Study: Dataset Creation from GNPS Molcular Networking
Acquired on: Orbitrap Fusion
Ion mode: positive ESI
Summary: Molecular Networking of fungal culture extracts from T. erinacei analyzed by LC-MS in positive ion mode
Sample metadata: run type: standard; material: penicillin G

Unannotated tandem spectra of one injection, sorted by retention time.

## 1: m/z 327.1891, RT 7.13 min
{"msms": [[133.1221, 100], [134.0451, 6], [177.1061, 47], [221.0971, 21], [239.0731, 21], [283.1801, 19], [309.0041, 17]]}

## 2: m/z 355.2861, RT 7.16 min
{"msms": [[109.1100, 11], [127.1321, 71], [128.0061, 9], [137.1281, 9], [155.1131, 100], [156.0411, 7]]}

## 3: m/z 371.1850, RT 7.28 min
{"msms": [[133.0401, 100], [177.1401, 87], [221.1001, 30], [239.0631, 8], [265.1230, 24], [283.1291, 36], [309.2251, 9], [327.2331, 38], [353.1790, 26]]}

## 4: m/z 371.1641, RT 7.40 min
{"msms": [[133.0241, 100], [133.8361, 5], [175.0051, 5], [177.0521, 91], [177.8671, 6], [221.1181, 21], [239.0821, 5], [265.1901, 21], [283.1781, 39], [309.1280, 5], [327.2371, 33], [353.1280, 13]]}

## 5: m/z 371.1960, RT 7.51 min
{"msms": [[133.0311, 97], [177.1031, 100], [195.1451, 4], [221.0981, 27], [239.1261, 6], [265.1121, 21], [283.1660, 40], [309.1121, 7], [327.1641, 47], [353.1190, 16]]}

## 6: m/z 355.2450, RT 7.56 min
{"msms": [[127.1681, 85], [137.1171, 7], [155.1381, 100], [156.1040, 4]]}

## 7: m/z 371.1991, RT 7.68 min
{"msms": [[133.1121, 100], [177.1121, 91], [221.0581, 27], [239.0861, 4], [265.0991, 29], [283.1701, 32], [309.2010, 5], [327.2151, 46], [353.0951, 20]]}

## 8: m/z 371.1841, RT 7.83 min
{"msms": [[133.0211, 100], [175.0631, 4], [177.0761, 98], [195.1330, 5], [221.1391, 32], [239.1340, 5], [265.1201, 23], [283.1451, 49], [309.1201, 8], [327.1920, 44], [353.1960, 25]]}

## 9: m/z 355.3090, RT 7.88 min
{"msms": [[109.1211, 9], [127.1131, 72], [128.1520, 4], [137.1510, 13], [155.1241, 100], [156.1170, 8]]}

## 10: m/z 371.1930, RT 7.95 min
{"msms": [[133.0371, 100], [175.0250, 4], [177.1261, 97], [221.1191, 26], [239.1671, 7], [265.0701, 23], [283.1701, 39], [309.1851, 6], [327.2360, 35], [353.0961, 22]]}

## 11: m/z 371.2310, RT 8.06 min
{"msms": [[133.1131, 100], [134.0631, 5], [175.0731, 5], [177.0851, 99], [177.9431, 8], [221.1271, 22], [239.1361, 4], [265.2191, 20], [283.1391, 40], [309.1711, 9], [327.1721, 37], [353.1590, 17]]}

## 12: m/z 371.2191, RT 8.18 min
{"msms": [[133.0161, 100], [177.0941, 96], [221.1791, 32], [265.1041, 20], [283.1501, 41], [283.9750, 4], [309.0521, 5], [327.1311, 38], [353.1571, 17]]}

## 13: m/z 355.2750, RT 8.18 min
{"msms": [[109.0560, 10], [127.1151, 74], [127.9761, 8], [137.1121, 6], [155.1351, 100], [156.1800, 6]]}

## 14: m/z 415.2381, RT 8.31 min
{"msms": [[131.0691, 4], [133.0971, 100], [175.0731, 4], [177.1051, 95], [221.1171, 43], [239.1400, 6], [265.1171, 28], [283.1261, 9], [309.1620, 34], [327.1541, 53], [353.1550, 8], [371.2401, 60], [397.1651, 27]]}

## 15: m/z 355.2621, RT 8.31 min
{"msms": [[109.0681, 8], [127.1361, 91], [155.1351, 100], [156.0911, 12]]}

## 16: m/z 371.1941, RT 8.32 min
{"msms": [[131.0340, 4], [133.0951, 100], [134.0871, 4], [177.0611, 98], [177.9571, 4], [221.1911, 26], [239.1230, 7], [265.1400, 29], [283.1221, 41], [309.0210, 6], [311.1181, 6], [327.1691, 41], [327.9280, 4], [353.2080, 15], [354.1591, 4]]}

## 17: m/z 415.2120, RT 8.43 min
{"msms": [[133.0211, 100], [175.0971, 7], [177.0821, 88], [221.1161, 39], [265.1031, 27], [283.2031, 11], [309.1351, 26], [327.1931, 41], [353.0681, 9], [371.1811, 53], [397.1750, 19]]}

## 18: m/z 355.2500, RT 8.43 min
{"msms": [[109.1370, 11], [127.1541, 87], [137.1831, 18], [155.0921, 100], [156.1071, 7]]}

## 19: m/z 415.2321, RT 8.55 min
{"msms": [[133.1071, 95], [175.0711, 6], [177.1061, 100], [221.1201, 40], [239.1591, 7], [265.0921, 27], [283.2370, 12], [309.1991, 31], [327.1771, 49], [353.2421, 11], [371.1981, 51], [371.9731, 5], [397.1271, 23]]}

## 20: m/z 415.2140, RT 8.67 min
{"msms": [[131.0591, 4], [133.0921, 100], [177.1191, 87], [221.1441, 36], [239.0941, 6], [265.1071, 26], [283.2070, 9], [309.2010, 30], [327.1571, 45], [353.2621, 9], [371.1771, 50], [371.9861, 5], [397.2631, 20]]}

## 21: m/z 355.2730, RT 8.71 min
{"msms": [[109.1110, 9], [127.0641, 76], [137.0950, 12], [155.1481, 100], [156.1370, 7]]}

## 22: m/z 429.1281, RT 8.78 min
{"msms": [[133.0560, 5], [147.0601, 5], [177.1521, 4], [191.0101, 4], [235.0991, 6], [323.1230, 6], [340.9890, 100], [341.9911, 26], [358.9500, 12], [359.9510, 4], [383.2931, 8], [411.1451, 15]]}

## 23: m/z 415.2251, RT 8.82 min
{"msms": [[131.0841, 5], [133.0841, 100], [175.1501, 5], [177.0581, 86], [221.0921, 42], [239.1991, 6], [265.1060, 27], [283.2241, 10], [309.1021, 30], [327.2090, 49], [353.0970, 8], [371.2001, 57], [397.2180, 18]]}

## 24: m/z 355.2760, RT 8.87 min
{"msms": [[109.1211, 11], [127.1301, 80], [128.1181, 5], [137.1500, 5], [155.1221, 100], [156.1251, 7]]}

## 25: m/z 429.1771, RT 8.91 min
{"msms": [[133.0791, 6], [177.1611, 8], [191.0261, 7], [235.1251, 12], [279.1620, 5], [323.1201, 7], [340.9861, 100], [341.9850, 33], [358.9190, 13], [359.8511, 5], [383.2161, 10], [385.2031, 6], [411.2100, 19]]}

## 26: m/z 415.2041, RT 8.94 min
{"msms": [[131.0091, 4], [133.0861, 100], [175.1291, 6], [177.1711, 95], [221.1030, 53], [223.1831, 4], [239.0460, 6], [265.1301, 28], [283.1490, 11], [309.1351, 27], [327.2501, 59], [353.1291, 12], [371.1571, 65], [371.9581, 6], [397.0070, 25]]}

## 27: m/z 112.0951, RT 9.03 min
{"msms": [[58.0101, 8], [71.0051, 22], [83.0030, 10], [85.0491, 100]]}

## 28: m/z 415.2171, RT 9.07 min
{"msms": [[133.0601, 100], [175.1801, 8], [177.0961, 93], [218.9231, 4], [221.1160, 55], [223.1640, 4], [239.0931, 9], [265.1530, 27], [283.1941, 11], [309.1091, 41], [327.2231, 47], [353.1711, 8], [368.3481, 5], [371.1671, 56], [396.6521, 8], [397.3151, 21]]}

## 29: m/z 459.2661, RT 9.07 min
{"msms": [[133.0621, 54], [175.0061, 12], [177.0691, 100], [178.2301, 6], [219.1481, 6], [221.0001, 38], [221.8931, 6], [239.0221, 6], [265.1730, 41], [266.0951, 8], [267.1610, 6], [283.3270, 16], [309.1920, 38], [327.0861, 22], [353.2041, 23], [371.1851, 65], [372.1391, 12], [397.1470, 7], [415.1490, 79], [416.1411, 12], [441.1901, 17], [441.9101, 8]]}

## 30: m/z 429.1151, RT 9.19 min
{"msms": [[235.0721, 7], [323.1400, 4], [340.9711, 100], [341.9670, 29], [358.8631, 13], [359.9791, 5], [383.2391, 7], [411.2280, 10]]}

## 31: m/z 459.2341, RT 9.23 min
{"msms": [[133.0641, 53], [175.1071, 8], [177.1121, 100], [219.0731, 7], [221.1301, 49], [223.1821, 6], [239.1331, 8], [265.1821, 39], [267.1481, 6], [283.1251, 10], [309.0901, 32], [327.1901, 13], [353.1991, 38], [371.1931, 63], [372.1620, 6], [397.2251, 9], [415.2680, 80], [416.2700, 6], [441.1291, 19]]}

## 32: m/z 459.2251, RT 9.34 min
{"msms": [[133.0761, 55], [174.9621, 8], [177.1281, 100], [219.1020, 8], [221.1241, 43], [239.1391, 16], [265.0961, 41], [267.1561, 6], [283.2130, 10], [309.1291, 44], [327.1811, 20], [353.1880, 28], [371.1341, 68], [372.0641, 6], [397.1071, 15], [415.1920, 84], [416.1240, 7], [441.1811, 23]]}

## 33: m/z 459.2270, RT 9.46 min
{"msms": [[133.0901, 45], [175.0750, 7], [177.1201, 100], [219.1001, 5], [221.1381, 48], [223.1281, 6], [239.1450, 7], [265.1130, 39], [283.1281, 11], [309.1391, 34], [327.1591, 13], [353.1760, 32], [371.2151, 53], [397.1750, 10], [415.2591, 70], [416.1651, 9], [441.2390, 20]]}

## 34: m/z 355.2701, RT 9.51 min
{"msms": [[109.1160, 12], [127.0931, 82], [128.1241, 5], [155.0991, 100], [156.0890, 7]]}

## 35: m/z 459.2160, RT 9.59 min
{"msms": [[133.0861, 52], [175.1161, 6], [177.1131, 100], [177.9851, 6], [219.0691, 5], [221.1651, 33], [223.1761, 6], [239.1311, 5], [265.1470, 39], [267.1381, 5], [283.1901, 15], [307.0821, 4], [309.1620, 30], [327.1480, 12], [353.2131, 24], [371.2201, 56], [372.1620, 12], [397.2030, 13], [415.1901, 64], [416.3000, 9], [441.3191, 30]]}

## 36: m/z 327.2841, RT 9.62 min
{"msms": [[109.1131, 12], [127.1361, 100], [128.1241, 12]]}

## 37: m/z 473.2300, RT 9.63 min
{"msms": [[146.9931, 11], [177.1261, 40], [191.0560, 26], [207.1291, 15], [221.0870, 16], [235.0621, 46], [251.2481, 10], [265.0661, 14], [279.1230, 42], [295.2151, 12], [309.2110, 14], [323.1081, 33], [339.1800, 10], [341.1731, 12], [367.1591, 40], [371.2141, 23], [385.1920, 36], [411.2030, 14], [427.1750, 54], [429.1310, 23], [429.9820, 10], [455.1631, 100]]}

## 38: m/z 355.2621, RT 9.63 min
{"msms": [[127.0871, 79], [128.0111, 5], [137.0741, 9], [155.1551, 100]]}

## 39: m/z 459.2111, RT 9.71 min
{"msms": [[133.0611, 47], [175.1570, 8], [177.0611, 100], [219.1011, 5], [221.1861, 52], [239.1690, 8], [265.1940, 32], [283.2591, 11], [309.2151, 37], [327.0970, 20], [353.2220, 21], [371.2140, 67], [372.2231, 5], [397.1230, 5], [415.2021, 66], [416.1701, 17], [428.7380, 5], [440.0811, 4], [441.1541, 23], [441.9020, 8]]}

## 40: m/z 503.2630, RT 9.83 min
{"msms": [[175.0761, 9], [177.1261, 100], [219.1011, 5], [221.1381, 59], [223.1681, 6], [239.0361, 7], [265.1180, 35], [267.1270, 5], [281.0600, 22], [282.0370, 5], [283.0130, 11], [309.1501, 45], [327.2511, 10], [353.1731, 35], [371.1901, 18], [397.2361, 17], [415.2231, 51], [415.9020, 9], [441.1831, 8], [456.5441, 5], [459.2220, 86], [485.2960, 25]]}

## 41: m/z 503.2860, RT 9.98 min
{"msms": [[175.1191, 8], [177.0641, 99], [219.1541, 6], [221.1891, 57], [223.1711, 8], [239.1231, 7], [265.1611, 47], [267.1680, 10], [281.0721, 11], [283.0901, 11], [309.1301, 59], [327.1931, 13], [353.2101, 31], [371.2001, 19], [397.1501, 29], [415.2780, 58], [441.2010, 9], [459.2281, 100], [484.5101, 7], [485.2281, 30]]}

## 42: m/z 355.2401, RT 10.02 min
{"msms": [[109.0490, 9], [127.1011, 77], [137.1741, 17], [155.1021, 100], [156.1171, 5]]}

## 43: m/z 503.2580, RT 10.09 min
{"msms": [[175.0741, 7], [177.0931, 82], [221.1051, 34], [239.1481, 5], [265.1100, 43], [280.9950, 19], [282.0221, 5], [283.1790, 8], [309.1371, 55], [327.2501, 15], [353.1721, 36], [371.2210, 21], [397.1960, 27], [415.2610, 76], [416.0941, 6], [441.2930, 7], [459.1741, 100], [460.1750, 6], [485.1581, 31]]}

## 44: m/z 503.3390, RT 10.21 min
{"msms": [[175.0980, 7], [177.0951, 100], [179.0241, 8], [221.1241, 59], [223.1010, 7], [265.2350, 46], [267.1260, 9], [281.0451, 46], [282.0420, 9], [283.0800, 17], [298.9540, 7], [309.1230, 52], [327.1871, 12], [353.1320, 27], [371.2671, 12], [397.1481, 30], [415.1781, 95], [416.1360, 18], [459.2200, 93], [460.2751, 7], [461.6831, 7], [485.0351, 51]]}

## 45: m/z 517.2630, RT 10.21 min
{"msms": [[177.1101, 25], [191.0491, 21], [207.1810, 9], [221.2331, 21], [235.0590, 37], [251.1540, 12], [265.1411, 16], [279.1230, 32], [295.0951, 8], [309.1590, 11], [323.1651, 38], [353.1700, 8], [367.1941, 20], [383.1450, 9], [411.1431, 23], [415.2421, 23], [429.1710, 27], [455.3071, 8], [459.2151, 7], [471.2991, 55], [473.2331, 42], [499.2261, 100]]}

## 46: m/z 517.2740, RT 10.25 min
{"msms": [[177.1571, 26], [191.0801, 27], [207.0620, 11], [221.2061, 10], [235.0541, 43], [251.1961, 15], [265.1171, 14], [279.1211, 30], [295.1210, 13], [297.0781, 8], [309.1721, 19], [323.2150, 23], [353.2310, 10], [367.1441, 16], [383.1851, 7], [385.0721, 11], [411.2120, 16], [415.2310, 18], [429.2211, 24], [471.1261, 30], [473.2210, 34], [499.1530, 100]]}

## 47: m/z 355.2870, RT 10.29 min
{"msms": [[128.0860, 6], [137.1600, 6], [155.1341, 100], [156.1580, 8]]}

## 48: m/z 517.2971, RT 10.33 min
{"msms": [[175.0610, 10], [177.0571, 29], [191.0901, 18], [221.0820, 13], [235.1061, 54], [251.0991, 11], [265.1901, 22], [279.1230, 38], [309.0441, 27], [323.1400, 41], [367.2501, 18], [385.1450, 10], [411.2431, 27], [415.2071, 20], [429.2201, 21], [449.6771, 10], [455.2981, 11], [471.2341, 47], [473.1771, 27], [484.8161, 9], [499.1681, 100], [500.1610, 12]]}

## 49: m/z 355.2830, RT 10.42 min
{"msms": [[127.0981, 56], [137.1721, 11], [155.0931, 100], [156.0710, 9]]}

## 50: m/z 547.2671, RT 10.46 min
{"msms": [[175.0850, 6], [177.0600, 68], [219.0451, 8], [221.1311, 44], [223.1430, 5], [265.0930, 33], [267.2540, 7], [283.1260, 5], [309.2010, 57], [327.1741, 11], [353.1671, 39], [371.1670, 12], [397.2371, 28], [415.1741, 26], [441.2650, 20], [459.2161, 74], [460.3511, 7], [485.2561, 7], [503.2291, 100], [504.2511, 13], [528.4490, 7], [529.2181, 21]]}

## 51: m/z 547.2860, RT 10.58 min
{"msms": [[175.1341, 14], [177.0861, 65], [219.1530, 10], [221.1291, 44], [223.2241, 9], [239.0950, 6], [265.0851, 47], [283.0790, 11], [309.1790, 47], [327.1500, 12], [353.1461, 45], [371.1331, 10], [397.2211, 24], [415.2511, 32], [441.1631, 21], [459.2211, 73], [460.1251, 10], [485.2970, 11], [503.2540, 100], [504.1171, 14], [505.6051, 5], [529.1921, 28]]}

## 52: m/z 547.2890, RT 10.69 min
{"msms": [[175.1020, 21], [177.0601, 83], [219.1581, 18], [221.1961, 55], [223.2691, 9], [265.1340, 71], [283.2641, 15], [309.1971, 42], [327.1960, 17], [353.1651, 40], [371.1500, 10], [397.1821, 32], [415.2041, 31], [441.2421, 36], [459.2410, 86], [460.1880, 14], [500.8191, 9], [502.0211, 10], [503.2541, 100], [504.2060, 10], [514.6000, 9], [529.3431, 45]]}

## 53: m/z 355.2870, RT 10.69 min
{"msms": [[127.0571, 76], [128.0011, 6], [155.1441, 100], [156.1541, 11]]}

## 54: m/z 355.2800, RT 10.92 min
{"msms": [[127.0781, 73], [128.1621, 6], [137.0670, 17], [155.1301, 100], [156.1001, 5]]}

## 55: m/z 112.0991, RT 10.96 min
{"msms": [[57.9541, 7], [70.9901, 16], [83.0491, 12], [85.0481, 100]]}

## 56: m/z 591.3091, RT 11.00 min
{"msms": [[175.1151, 8], [177.1101, 43], [219.0420, 10], [221.1581, 47], [265.0641, 38], [267.2691, 9], [309.0911, 49], [327.2050, 13], [353.1871, 38], [371.1811, 15], [397.1421, 34], [415.2261, 13], [441.2581, 21], [459.3281, 37], [485.2370, 15], [503.2501, 63], [504.1581, 11], [529.3270, 9], [547.2731, 100], [548.3070, 11], [573.3750, 18], [574.1400, 6]]}

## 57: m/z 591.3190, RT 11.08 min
{"msms": [[177.1601, 55], [219.1251, 6], [221.1671, 39], [265.1091, 41], [266.1311, 10], [283.1951, 9], [309.1301, 50], [327.3221, 6], [353.1651, 58], [355.1790, 10], [371.2041, 17], [397.2201, 39], [415.1200, 15], [441.2151, 16], [459.2501, 25], [485.4590, 18], [503.2780, 73], [504.2661, 10], [546.6771, 7], [547.3661, 100], [548.3240, 14], [573.2720, 32]]}

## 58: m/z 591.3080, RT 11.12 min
{"msms": [[174.9210, 5], [177.1461, 35], [219.0940, 7], [221.1311, 34], [265.0851, 30], [283.1100, 6], [309.1451, 29], [311.1800, 6], [353.1391, 23], [371.2391, 5], [397.2601, 25], [415.2121, 17], [441.2851, 13], [459.1980, 14], [485.2820, 6], [503.2431, 39], [523.8011, 8], [529.2950, 5], [547.2700, 100], [548.1580, 13], [572.5281, 11], [573.3760, 18]]}

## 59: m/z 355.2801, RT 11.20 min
{"msms": [[109.1271, 12], [127.1211, 67], [128.1611, 5], [155.1221, 100], [156.0970, 5]]}

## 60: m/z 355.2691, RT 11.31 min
{"msms": [[109.0521, 8], [127.0361, 75], [128.1391, 6], [137.1011, 12], [155.1331, 100], [156.0460, 4]]}
